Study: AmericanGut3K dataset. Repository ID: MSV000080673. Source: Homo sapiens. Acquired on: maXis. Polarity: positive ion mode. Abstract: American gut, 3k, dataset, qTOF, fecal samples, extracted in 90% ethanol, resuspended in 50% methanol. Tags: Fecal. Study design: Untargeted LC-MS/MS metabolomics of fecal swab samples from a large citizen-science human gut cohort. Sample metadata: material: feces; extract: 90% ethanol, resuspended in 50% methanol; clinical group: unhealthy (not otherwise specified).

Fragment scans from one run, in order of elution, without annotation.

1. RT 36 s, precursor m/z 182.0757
[97.9680 8] / [119.0491 7] /
[123.0444 41] / [124.0487 5] /
[136.0758 100] / [141.9588 10] /
[147.0440 31] / [159.9676 26] /
[165.0553 91] / [177.9804 5]

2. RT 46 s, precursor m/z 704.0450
[285.1215 10] / [366.8450 9] /
[461.8528 8] / [555.7660 9] /
[582.0263 11] / [600.6083 8] /
[602.0284 20] / [644.0123 100] /
[645.0264 14] / [685.9660 9]

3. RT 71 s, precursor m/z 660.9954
[287.9406 66] / [371.4077 89] /
[392.0757 61] / [477.9794 58] /
[485.1232 53] / [486.3748 100] /
[505.8930 55] / [603.9359 58] /
[615.2044 61] / [643.0906 47]

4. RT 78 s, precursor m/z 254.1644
[125.0725 12] / [167.1176 11] /
[194.1305 9] / [195.1114 67] /
[196.1147 12] / [213.9166 5] /
[225.8947 5] / [231.9432 6] /
[236.9466 5] / [254.1605 100]

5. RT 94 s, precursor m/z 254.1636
[125.0717 2] / [154.0729 2] /
[167.1151 6] / [194.1302 3] /
[195.1127 65] / [196.1155 8] /
[213.9280 2] / [237.1340 2] /
[238.1362 3] / [254.1617 100]

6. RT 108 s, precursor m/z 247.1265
[86.0967 57] / [132.1033 42] /
[132.1695 4] / [155.1153 11] /
[156.1017 8] / [176.9381 5] /
[201.1227 72] / [202.1296 10] /
[229.1220 9] / [247.1300 100]

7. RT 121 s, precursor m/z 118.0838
[118.0645 10] / [118.0869 100] /
[118.1781 4]

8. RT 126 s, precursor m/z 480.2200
[164.1103 26] / [212.1293 25] /
[230.1389 75] / [396.1748 100] /
[397.1792 25] / [408.1765 27] /
[426.1907 36] / [444.1943 32] /
[462.2029 37] / [480.2188 40]

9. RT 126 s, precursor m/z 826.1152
[146.0616 9] / [188.0688 29] /
[205.0966 40] / [247.9290 6] /
[539.9993 12] / [602.5416 5] /
[622.0273 100] / [623.0354 20] /
[624.0330 16] / [748.6049 5]

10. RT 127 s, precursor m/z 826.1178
[144.0765 6] / [146.0601 4] /
[188.0707 35] / [205.0965 36] /
[267.9413 5] / [276.1074 4] /
[540.0099 7] / [552.1557 5] /
[622.0303 100] / [623.0363 8]

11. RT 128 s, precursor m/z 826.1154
[146.0584 8] / [188.0694 20] /
[205.0970 36] / [206.1087 8] /
[393.9740 6] / [413.9759 7] /
[558.0245 6] / [621.9630 8] /
[622.0299 100] / [623.0311 14]

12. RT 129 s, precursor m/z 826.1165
[146.0625 8] / [188.0710 26] /
[205.0970 14] / [206.1019 9] /
[540.0074 8] / [558.0289 5] /
[592.9915 4] / [622.0289 100] /
[623.0406 15] / [751.7746 4]

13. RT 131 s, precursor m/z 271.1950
[90.0539 17] / [115.0913 18] /
[166.1283 23] / [183.1511 62] /
[211.1432 96] / [212.1461 36] /
[230.1330 14] / [235.1212 20] /
[253.1618 35] / [271.1937 100]

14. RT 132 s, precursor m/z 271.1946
[166.1245 8] / [183.1502 62] /
[184.1516 10] / [211.1428 100] /
[212.1477 25] / [225.1743 9] /
[235.1211 8] / [240.0169 7] /
[253.1327 9] / [271.1931 67]

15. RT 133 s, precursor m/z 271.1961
[138.1241 8] / [141.0985 10] /
[166.1212 12] / [168.9757 6] /
[183.1494 15] / [183.7872 5] /
[185.1066 9] / [211.1439 100] /
[253.1699 8] / [271.1944 33]

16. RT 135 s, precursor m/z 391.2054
[130.0862 52] / [147.1115 43] /
[175.0870 50] / [203.0809 40] /
[230.1374 93] / [245.0932 100] /
[307.1642 50] / [309.1852 38] /
[355.1860 71] / [375.2053 57]

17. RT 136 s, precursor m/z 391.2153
[84.0825 22] / [212.1288 35] /
[230.1372 100] / [231.1453 28] /
[307.1685 33] / [309.1782 39] /
[355.1896 98] / [356.1928 37] /
[373.1985 56] / [375.2131 46]

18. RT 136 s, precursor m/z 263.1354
[175.0860 6] / [203.0805 5] /
[219.9775 5] / [229.1356 6] /
[234.0704 6] / [242.0871 6] /
[245.0957 10] / [246.0948 9] /
[261.1299 100] / [263.1332 29]

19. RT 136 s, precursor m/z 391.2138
[212.1236 21] / [229.1564 22] /
[230.1392 81] / [309.1812 48] /
[355.1841 100] / [356.1956 18] /
[357.2050 26] / [373.1982 87] /
[374.1977 22] / [375.2103 25]

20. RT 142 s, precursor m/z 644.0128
[294.0875 7] / [340.0597 7] /
[350.9807 5] / [427.2609 5] /
[435.1095 7] / [602.0236 8] /
[641.0021 28] / [641.4994 8] /
[642.0120 7] / [644.0096 100]

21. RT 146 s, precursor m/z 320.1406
[134.0981 22] / [171.1389 22] /
[189.0455 23] / [219.8664 31] /
[246.9865 22] / [251.9219 26] /
[261.1284 23] / [271.0966 34] /
[282.0739 32] / [320.1384 100]

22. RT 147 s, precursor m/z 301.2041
[89.0596 21] / [133.0862 25] /
[177.1126 11] / [221.1395 2] /
[239.1495 3] / [283.1762 100] /
[284.1792 11]

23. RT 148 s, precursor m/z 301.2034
[87.0442 4] / [89.0602 32] /
[133.0860 33] / [177.1121 15] /
[195.1321 5] / [221.1373 5] /
[239.1481 6] / [283.1751 100] /
[284.1781 21] / [285.1778 7]

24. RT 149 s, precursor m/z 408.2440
[194.1187 19] / [212.1276 35] /
[230.1401 69] / [245.1877 22] /
[323.1974 85] / [324.1988 24] /
[353.2090 21] / [371.2162 100] /
[372.2220 33] / [389.2292 66]

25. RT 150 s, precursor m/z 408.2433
[196.1321 18] / [212.1283 22] /
[230.1387 58] / [323.1951 83] /
[353.2054 23] / [371.2180 100] /
[372.2212 27] / [389.2292 95] /
[390.2359 27] / [408.2474 24]

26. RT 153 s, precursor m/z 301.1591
[90.0540 3] / [141.1033 28] /
[142.1066 2] / [169.0977 12] /
[211.1074 100] / [212.1125 9] /
[282.1436 4] / [283.1461 2] /
[301.1565 3]

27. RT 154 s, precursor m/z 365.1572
[99.0923 5] / [117.0896 5] /
[225.1174 5] / [244.0074 4] /
[277.1069 8] / [286.0273 4] /
[307.3664 4] / [319.1811 4] /
[363.1638 72] / [365.1561 100]

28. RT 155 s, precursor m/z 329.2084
[89.0601 83] / [133.0863 92] /
[134.0887 11] / [177.1115 44] /
[195.1212 6] / [221.1362 15] /
[222.1432 3] / [239.1496 6] /
[283.1765 10] / [327.2008 100]

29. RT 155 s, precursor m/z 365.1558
[305.1556 8] / [306.1641 3] /
[363.1624 100] / [365.1589 15]

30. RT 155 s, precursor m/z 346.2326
[89.0602 42] / [133.0859 45] /
[134.0864 3] / [177.1113 22] /
[221.1340 4] / [283.1763 4] /
[327.2009 100] / [328.2051 21] /
[329.2027 5] / [344.2289 7]

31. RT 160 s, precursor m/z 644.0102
[127.0492 9] / [309.0991 8] /
[460.0174 10] / [521.0165 7] /
[563.0239 8] / [579.1046 9] /
[602.0271 19] / [616.6700 7] /
[640.9987 30] / [644.0154 100]

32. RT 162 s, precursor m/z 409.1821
[86.0966 6] / [230.1396 11] /
[323.1992 17] / [324.2038 5] /
[349.1857 6] / [371.2156 17] /
[372.2248 5] / [389.2330 5] /
[407.1898 100] / [409.1858 32]

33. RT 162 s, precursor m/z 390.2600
[89.0602 34] / [133.0859 36] /
[177.1121 25] / [221.1391 6] /
[265.1644 2] / [327.2002 2] /
[371.2272 100] / [372.2317 20] /
[373.2320 5] / [388.2541 20]

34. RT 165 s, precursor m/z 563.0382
[271.0301 7] / [293.0142 100] /
[294.0154 15] / [295.0095 12] /
[311.0235 5] / [481.2612 2]

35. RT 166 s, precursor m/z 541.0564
[108.0455 3] / [156.0114 47] /
[157.0133 4] / [158.0088 2] /
[271.0310 100] / [272.0327 11] /
[273.0279 7]

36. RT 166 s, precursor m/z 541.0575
[156.0112 28] / [157.0153 3] /
[270.9872 2] / [271.0324 100] /
[272.0338 11] / [273.0265 11]

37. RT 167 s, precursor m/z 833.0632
[293.0141 100] / [294.0142 14] /
[295.0139 9] / [311.0259 4] /
[563.0391 14] / [564.0373 2] /
[565.0428 3]

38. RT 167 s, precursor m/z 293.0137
[103.0530 10] / [145.0522 12] /
[151.0190 12] / [157.9706 9] /
[167.1096 10] / [200.0600 10] /
[229.1547 9] / [275.1019 8] /
[285.2755 12] / [293.0135 100]

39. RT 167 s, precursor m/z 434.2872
[89.0599 35] / [133.0858 39] /
[177.1125 21] / [221.1386 11] /
[327.1984 4] / [371.2283 4] /
[415.2534 100] / [416.2569 24] /
[417.2561 4] / [432.2806 35]

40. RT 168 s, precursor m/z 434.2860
[89.0602 32] / [133.0861 32] /
[177.1118 20] / [221.1382 7] /
[327.2046 4] / [371.2268 3] /
[415.2540 100] / [416.2579 23] /
[417.2591 5] / [432.2809 31]

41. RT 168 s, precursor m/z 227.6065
[126.0012 16] / [161.0641 51] /
[163.9456 20] / [167.0312 14] /
[186.9604 32] / [189.0457 34] /
[205.0917 100] / [207.0564 28] /
[209.0316 16] / [215.0437 15]

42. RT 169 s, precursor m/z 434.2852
[89.0592 39] / [133.0856 50] /
[177.1118 22] / [221.1389 6] /
[265.1636 5] / [327.2002 3] /
[415.2538 100] / [416.2599 25] /
[417.2535 6] / [432.2798 34]

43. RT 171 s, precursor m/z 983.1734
[215.9926 3] / [217.0358 3] /
[261.1045 18] / [262.1064 5] /
[279.0349 3] / [318.1630 36] /
[319.1655 12] / [362.1521 100] /
[363.1557 17] / [659.6658 3]

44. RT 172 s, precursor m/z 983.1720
[194.2300 3] / [261.1003 11] /
[262.1018 4] / [272.9733 3] /
[316.1553 3] / [318.1605 32] /
[319.1610 6] / [362.1505 100] /
[363.1551 16] / [364.1626 4]

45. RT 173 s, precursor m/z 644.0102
[137.0597 9] / [194.9417 12] /
[316.1257 12] / [332.9869 11] /
[397.2417 11] / [602.0082 14] /
[603.0440 9] / [640.9983 37] /
[641.5026 15] / [644.0102 100]

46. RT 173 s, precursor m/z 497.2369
[131.0878 4] / [163.1518 4] /
[271.0292 3] / [307.1258 3] /
[333.1154 5] / [357.9211 4] /
[393.0580 3] / [477.1433 3] /
[495.2466 50] / [497.2384 100]

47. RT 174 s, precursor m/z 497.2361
[437.2354 6] / [495.2413 100] /
[497.2379 29]

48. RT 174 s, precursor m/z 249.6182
[117.0380 32] / [144.0874 28] /
[145.0177 50] / [161.0640 63] /
[177.0799 34] / [180.9115 29] /
[205.0884 30] / [207.0568 45] /
[227.1036 100] / [239.0255 37]

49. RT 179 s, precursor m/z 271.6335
[89.0576 22] / [163.0284 36] /
[180.1261 26] / [183.0801 28] /
[189.0436 73] / [205.0951 65] /
[207.0546 79] / [233.0678 52] /
[249.1163 100] / [250.1219 40]

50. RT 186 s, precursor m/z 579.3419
[89.0608 33] / [103.0404 35] /
[133.0861 23] / [147.0674 6] /
[177.1134 10] / [515.3040 6] /
[525.2885 21] / [561.3133 100] /
[562.3151 24] / [579.3433 35]

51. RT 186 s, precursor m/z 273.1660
[107.0699 5] / [120.9960 6] /
[156.1464 9] / [160.1922 10] /
[169.1598 5] / [188.9870 6] /
[190.0353 5] / [193.0532 5] /
[220.0841 8] / [273.1683 100]

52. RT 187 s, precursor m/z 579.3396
[87.0474 16] / [89.0600 43] /
[103.0374 29] / [131.0703 16] /
[133.0850 68] / [177.1169 12] /
[525.2876 61] / [561.3107 100] /
[562.3239 19] / [579.3456 32]

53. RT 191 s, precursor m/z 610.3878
[89.0606 22] / [131.0718 5] /
[133.0844 26] / [177.1133 9] /
[221.1385 4] / [265.1692 4] /
[591.3604 50] / [592.3633 20] /
[608.3865 100] / [610.3872 8]

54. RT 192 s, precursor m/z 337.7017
[89.0584 74] / [133.0867 70] /
[144.0772 35] / [145.0189 32] /
[166.0918 34] / [207.0533 35] /
[233.0708 36] / [240.1122 49] /
[315.1570 100] / [329.1858 47]

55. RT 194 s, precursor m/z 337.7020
[89.0594 70] / [133.0863 40] /
[144.0794 54] / [166.0883 94] /
[177.1132 24] / [188.1067 20] /
[232.1234 26] / [315.6684 26] /
[316.2367 19] / [329.1867 100]

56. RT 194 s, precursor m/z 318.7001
[80.0542 16] / [89.0597 82] /
[102.0666 21] / [133.0853 100] /
[155.1008 12] / [164.1068 11] /
[177.1125 13] / [221.1349 13] /
[256.0967 10] / [283.1086 13]

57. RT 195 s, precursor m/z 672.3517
[103.0409 6] / [124.1125 6] /
[250.1115 6] / [359.6585 7] /
[437.5064 8] / [575.5627 6] /
[613.3376 49] / [614.3542 19] /
[638.0549 6] / [672.3517 100]

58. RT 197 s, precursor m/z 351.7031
[89.0602 100] / [90.0627 14] /
[133.0879 36] / [144.0783 32] /
[166.0891 52] / [188.1053 19] /
[210.1080 16] / [217.1013 13] /
[254.1389 14] / [328.1476 15]

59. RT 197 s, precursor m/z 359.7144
[89.0593 100] / [133.0851 68] /
[144.0783 89] / [166.0896 59] /
[177.1143 32] / [188.1025 41] /
[210.1150 35] / [221.1393 27] /
[232.1283 32] / [351.2026 72]

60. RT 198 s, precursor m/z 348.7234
[80.0555 15] / [89.0609 100] /
[102.0647 12] / [131.0744 12] /
[133.0852 66] / [177.1118 74] /
[188.1061 14] / [199.1283 14] /
[221.1411 31] / [340.2160 13]

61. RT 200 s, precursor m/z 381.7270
[89.0592 100] / [133.0872 68] /
[144.0768 39] / [166.0908 44] /
[177.1128 46] / [188.1049 70] /
[210.1137 23] / [221.1393 24] /
[254.1420 29] / [373.2144 44]

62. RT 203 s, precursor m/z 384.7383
[80.0561 21] / [87.0477 10] /
[89.0599 100] / [102.0681 18] /
[133.0858 80] / [146.0948 34] /
[155.0998 32] / [177.1130 50] /
[199.1270 12] / [221.1378 12]

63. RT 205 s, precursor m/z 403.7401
[89.0607 100] / [133.0855 80] /
[144.0797 47] / [166.0896 29] /
[177.1125 43] / [188.1057 67] /
[210.1171 23] / [232.1286 23] /
[395.2298 47] / [402.1815 36]

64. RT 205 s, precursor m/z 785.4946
[133.0880 59] / [134.0905 31] /
[168.0408 35] / [177.1133 59] /
[390.6774 32] / [590.0945 31] /
[622.0258 30] / [697.1013 37] /
[767.4495 70] / [785.4880 100]

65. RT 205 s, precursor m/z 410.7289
[89.0591 100] / [103.0384 46] /
[160.1250 45] / [177.1140 83] /
[233.1302 60] / [235.1101 60] /
[402.2047 51] / [402.2333 43] /
[408.1922 55] / [409.1493 58]

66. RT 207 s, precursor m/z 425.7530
[89.0604 100] / [133.0857 57] /
[144.0773 19] / [166.0900 44] /
[177.1130 65] / [188.1027 27] /
[210.1168 15] / [373.2129 16] /
[406.2480 16] / [417.2405 47]

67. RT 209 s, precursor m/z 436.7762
[89.0594 75] / [133.0863 100] /
[144.0789 17] / [155.0987 20] /
[166.0913 20] / [177.1115 70] /
[188.1024 16] / [221.1376 24] /
[428.2654 15] / [435.2229 18]

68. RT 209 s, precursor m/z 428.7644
[80.0549 18] / [87.0457 13] /
[89.0600 100] / [102.0678 18] /
[124.0814 27] / [133.0859 78] /
[155.1005 21] / [177.1116 52] /
[178.1150 15] / [199.1275 27]

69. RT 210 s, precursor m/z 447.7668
[89.0608 100] / [133.0857 92] /
[144.0784 31] / [166.0918 62] /
[177.1125 22] / [188.1047 25] /
[210.1185 29] / [232.1299 52] /
[276.1537 19] / [439.2564 49]

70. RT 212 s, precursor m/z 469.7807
[89.0605 75] / [133.0854 100] /
[144.0768 21] / [166.0895 48] /
[177.1123 52] / [188.1049 24] /
[461.2647 66] / [461.7637 19] /
[462.2679 19] / [469.7775 23]

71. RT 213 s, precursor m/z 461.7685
[80.0552 12] / [89.0597 100] /
[133.0853 63] / [144.0767 14] /
[166.0878 16] / [177.1122 32] /
[188.1081 14] / [210.1185 16] /
[221.1405 12] / [243.1464 10]

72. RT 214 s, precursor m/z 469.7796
[89.0586 85] / [102.0678 18] /
[133.0855 100] / [166.0889 19] /
[177.1130 69] / [188.1041 34] /
[221.1493 22] / [450.2727 24] /
[461.2652 47] / [469.7849 19]

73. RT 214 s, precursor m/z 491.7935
[89.0604 92] / [133.0856 100] /
[166.0915 26] / [177.1100 56] /
[188.1023 28] / [221.1371 26] /
[254.1420 28] / [472.2855 38] /
[483.2840 67] / [483.7852 38]

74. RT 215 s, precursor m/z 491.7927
[89.0602 100] / [133.0849 100] /
[144.0785 19] / [177.1140 22] /
[188.1042 28] / [193.0504 31] /
[221.1367 24] / [276.1568 19] /
[483.2778 51] / [483.7791 32]

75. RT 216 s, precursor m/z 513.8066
[89.0602 86] / [133.0854 64] /
[166.0892 43] / [177.1117 44] /
[188.1037 61] / [210.1151 44] /
[232.1279 26] / [502.8143 52] /
[505.2917 100] / [505.7913 36]

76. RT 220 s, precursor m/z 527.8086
[89.0605 44] / [90.0641 10] /
[107.0755 10] / [133.0860 100] /
[144.0797 12] / [155.1027 14] /
[166.0877 11] / [177.1119 53] /
[188.1002 14] / [210.1185 14]

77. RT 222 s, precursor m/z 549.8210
[89.0604 96] / [133.0859 100] /
[144.0791 11] / [166.0871 18] /
[177.1118 57] / [188.1044 36] /
[210.1223 13] / [221.1405 16] /
[232.1315 29] / [254.1387 11]

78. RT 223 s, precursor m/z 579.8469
[89.0599 93] / [133.0859 68] /
[177.1123 47] / [193.0503 89] /
[237.0751 34] / [568.8538 33] /
[571.3295 58] / [571.8375 44] /
[577.3639 32] / [579.8511 100]

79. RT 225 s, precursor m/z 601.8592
[89.0601 60] / [133.0854 55] /
[177.1151 35] / [254.1427 19] /
[590.8722 20] / [591.3711 18] /
[593.3458 52] / [593.8498 31] /
[599.8859 30] / [601.8584 100]

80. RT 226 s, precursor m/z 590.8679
[89.0586 99] / [133.0874 100] /
[144.0812 29] / [177.1110 99] /
[188.1044 39] / [232.1280 23] /
[243.1505 22] / [546.8452 21] /
[589.3150 57] / [590.8685 33]

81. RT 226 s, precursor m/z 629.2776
[173.1370 3] / [193.0517 3] /
[221.1395 6] / [298.1922 3] /
[626.2570 4] / [626.3477 100] /
[626.7896 4] / [626.8521 63] /
[627.3566 19] / [629.2781 89]

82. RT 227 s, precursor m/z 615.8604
[89.0603 42] / [133.0859 100] /
[166.0905 26] / [177.1109 44] /
[188.1012 14] / [221.1393 25] /
[232.1302 26] / [245.9352 12] /
[254.1454 14] / [265.1642 15]

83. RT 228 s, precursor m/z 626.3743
[89.0602 16] / [133.0853 18] /
[177.1135 17] / [243.1525 6] /
[265.1678 6] / [541.0112 9] /
[622.0340 7] / [623.0330 100] /
[623.8719 9] / [624.0341 32]

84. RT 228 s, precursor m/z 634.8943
[89.0596 81] / [124.0806 21] /
[133.0855 100] / [155.0981 15] /
[166.0909 15] / [188.1064 19] /
[210.1198 18] / [221.1418 37] /
[265.1648 15] / [633.3428 58]

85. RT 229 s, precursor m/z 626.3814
[89.0599 16] / [133.0860 19] /
[177.1119 12] / [199.1262 8] /
[221.1393 14] / [541.0082 7] /
[622.0332 6] / [623.0323 100] /
[623.8737 9] / [624.0356 31]

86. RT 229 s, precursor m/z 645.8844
[89.0608 48] / [133.0859 36] /
[177.1131 55] / [634.8959 21] /
[635.4057 19] / [637.3629 26] /
[643.4156 30] / [643.9086 35] /
[644.0099 17] / [645.8844 100]

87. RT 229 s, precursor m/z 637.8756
[89.0600 100] / [124.0807 17] /
[133.0862 81] / [155.0992 15] /
[166.0891 16] / [177.1124 33] /
[221.1445 19] / [243.1542 15] /
[254.1425 22] / [635.3914 19]

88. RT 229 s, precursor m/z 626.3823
[89.0597 9] / [133.0857 11] /
[177.1114 8] / [199.1267 4] /
[221.1375 7] / [245.9373 4] /
[265.1694 5] / [541.0087 6] /
[623.0313 100] / [624.0328 29]

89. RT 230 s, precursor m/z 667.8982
[89.0603 100] / [133.0859 90] /
[177.1118 45] / [193.0492 74] /
[237.0727 42] / [656.9126 51] /
[657.4092 29] / [665.4186 62] /
[665.9200 42] / [667.8962 99]

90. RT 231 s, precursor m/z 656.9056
[89.0598 79] / [133.0857 100] /
[177.1128 54] / [178.1161 12] /
[221.1387 26] / [254.1389 18] /
[295.6915 17] / [320.1826 13] /
[655.3555 19] / [656.9024 20]

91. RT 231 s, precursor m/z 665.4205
[89.0600 58] / [133.0872 100] /
[144.0777 29] / [177.1117 52] /
[237.0764 20] / [298.1685 23] /
[656.9067 47] / [658.4041 21] /
[659.3850 48] / [665.4159 76]

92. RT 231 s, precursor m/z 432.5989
[80.0555 40] / [89.0611 64] /
[102.0679 19] / [124.0793 41] /
[133.0864 100] / [146.0943 19] /
[155.0995 22] / [168.1049 21] /
[177.1126 93] / [199.1260 35]

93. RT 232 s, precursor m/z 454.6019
[89.0595 100] / [124.0804 23] /
[133.0858 97] / [144.0774 34] /
[146.0982 35] / [166.0906 43] /
[177.1126 70] / [199.1263 19] /
[221.1353 22] / [452.9121 21]

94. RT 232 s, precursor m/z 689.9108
[89.0605 26] / [124.0781 17] /
[133.0850 63] / [155.0973 19] /
[177.1160 17] / [678.9263 22] /
[681.3907 20] / [681.9046 21] /
[687.4327 69] / [689.9124 100]

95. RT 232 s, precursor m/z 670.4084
[89.0604 52] / [113.0596 12] /
[133.0858 100] / [177.1126 51] /
[199.1228 17] / [221.1372 23] /
[223.1459 12] / [243.1530 13] /
[667.8923 25] / [668.4078 17]

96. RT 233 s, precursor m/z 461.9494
[80.0553 16] / [89.0600 62] /
[102.0677 26] / [124.0793 29] /
[133.0859 100] / [146.0953 15] /
[155.0999 27] / [177.1127 47] /
[199.1238 10] / [221.1400 14]

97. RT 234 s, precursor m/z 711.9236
[87.0451 38] / [89.0587 75] /
[102.0678 34] / [133.0851 76] /
[177.1149 44] / [243.1510 36] /
[265.1633 31] / [703.4205 35] /
[709.4443 75] / [711.9329 100]

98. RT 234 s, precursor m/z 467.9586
[89.0601 100] / [111.0737 16] /
[124.0844 26] / [133.0857 54] /
[146.0952 16] / [166.0903 20] /
[177.1116 61] / [188.1004 18] /
[215.1269 31] / [221.1388 38]

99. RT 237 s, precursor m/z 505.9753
[80.0552 10] / [89.0600 98] /
[102.0689 15] / [124.0802 38] /
[133.0856 100] / [155.0975 28] /
[177.1129 71] / [199.1222 14] /
[210.1216 10] / [221.1376 24]

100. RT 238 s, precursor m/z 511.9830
[89.0598 95] / [102.0680 49] /
[124.0812 20] / [133.0852 100] /
[144.0795 45] / [155.0957 26] /
[175.0955 24] / [177.1120 52] /
[210.1165 26] / [221.1351 23]

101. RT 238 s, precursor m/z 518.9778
[89.0586 82] / [133.0855 100] /
[155.0992 56] / [166.0897 39] /
[175.0957 27] / [177.1128 70] /
[188.1019 44] / [199.1225 21] /
[221.1420 43] / [243.1577 21]

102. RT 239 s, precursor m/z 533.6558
[89.0606 75] / [102.0667 14] /
[124.0830 16] / [133.0861 100] /
[166.0884 37] / [177.1118 65] /
[188.1042 37] / [210.1125 20] /
[265.1661 26] / [530.6141 14]

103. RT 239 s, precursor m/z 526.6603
[89.0612 72] / [133.0856 100] /
[146.0955 23] / [166.0913 42] /
[177.1129 46] / [188.1041 28] /
[210.1185 23] / [221.1402 17] /
[243.1520 27] / [412.2844 17]

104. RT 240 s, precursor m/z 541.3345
[89.0601 100] / [102.0683 25] /
[124.0803 23] / [133.0856 77] /
[155.0986 21] / [166.0914 20] /
[177.1132 96] / [188.1051 32] /
[199.1265 40] / [221.1399 31]

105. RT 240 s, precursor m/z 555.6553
[89.0607 58] / [133.0858 100] /
[134.0906 19] / [155.0982 17] /
[166.0903 47] / [177.1114 45] /
[210.1160 15] / [215.1313 15] /
[221.1384 20] / [243.1524 17]

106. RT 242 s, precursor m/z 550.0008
[80.0564 26] / [89.0599 62] /
[124.0806 36] / [133.0854 100] /
[155.0982 31] / [177.1123 53] /
[199.1248 25] / [221.1392 49] /
[243.1492 20] / [265.1652 18]

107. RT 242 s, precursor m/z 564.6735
[87.0421 16] / [89.0603 69] /
[102.0689 19] / [124.0818 17] /
[133.0856 100] / [155.0995 22] /
[177.1112 80] / [199.1275 16] /
[221.1373 30] / [254.1406 11]

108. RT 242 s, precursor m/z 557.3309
[80.0548 23] / [89.0599 100] /
[124.0814 60] / [133.0858 100] /
[155.0997 28] / [177.1112 40] /
[178.1167 28] / [188.1035 28] /
[199.1246 35] / [221.1393 73]

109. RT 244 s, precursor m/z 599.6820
[87.0418 22] / [89.0593 100] /
[133.0843 64] / [144.0774 63] /
[177.1110 48] / [199.1262 49] /
[210.1177 25] / [221.1404 39] /
[593.0275 24] / [599.6790 29]

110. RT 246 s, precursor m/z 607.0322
[80.0546 17] / [89.0599 100] /
[133.0855 67] / [155.0998 35] /
[166.0909 18] / [168.1077 17] /
[177.1127 67] / [199.1231 31] /
[221.1367 30] / [243.1479 19]

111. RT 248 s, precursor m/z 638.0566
[89.0608 39] / [133.0861 100] /
[155.0993 28] / [175.0939 17] /
[177.1126 35] / [199.1251 21] /
[221.1398 16] / [265.1593 14] /
[320.1775 13] / [635.3379 21]

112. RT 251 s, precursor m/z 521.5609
[89.0583 100] / [124.0798 24] /
[133.0858 38] / [155.0996 55] /
[168.1107 28] / [177.1121 59] /
[188.1055 23] / [221.1358 17] /
[376.2155 13] / [515.6122 12]

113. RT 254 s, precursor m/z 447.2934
[177.1100 4] / [193.0496 12] /
[196.0783 4] / [215.1323 5] /
[223.1146 4] / [237.0741 5] /
[337.2552 5] / [429.0992 5] /
[445.2419 5] / [447.2888 100]

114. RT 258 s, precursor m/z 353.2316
[191.0828 10] / [207.1413 9] /
[222.1101 8] / [233.1167 10] /
[290.1559 9] / [319.2440 10] /
[323.8434 13] / [334.1506 10] /
[344.6623 11] / [353.2296 100]

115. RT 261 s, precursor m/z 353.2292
[80.0531 3] / [156.0927 3] /
[201.1010 3] / [263.9013 5] /
[272.0451 3] / [288.1496 3] /
[295.1505 4] / [295.2514 4] /
[351.2059 4] / [353.2309 100]

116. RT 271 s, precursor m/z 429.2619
[120.0791 3] / [143.1594 3] /
[237.0900 3] / [353.2494 4] /
[371.2598 6] / [372.2743 3] /
[413.3015 3] / [427.2037 6] /
[427.2548 3] / [429.2604 100]

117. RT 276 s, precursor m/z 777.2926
[94.0386 8] / [117.0938 7] /
[133.0912 16] / [155.1025 7] /
[265.1675 10] / [385.0874 11] /
[394.1855 9] / [722.7996 8] /
[774.3520 9] / [777.2938 100]

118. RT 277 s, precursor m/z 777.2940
[149.0260 6] / [194.0534 7] /
[318.9922 5] / [386.0882 10] /
[444.2565 6] / [710.3942 6] /
[761.1613 5] / [773.3360 10] /
[774.3423 5] / [777.2921 100]
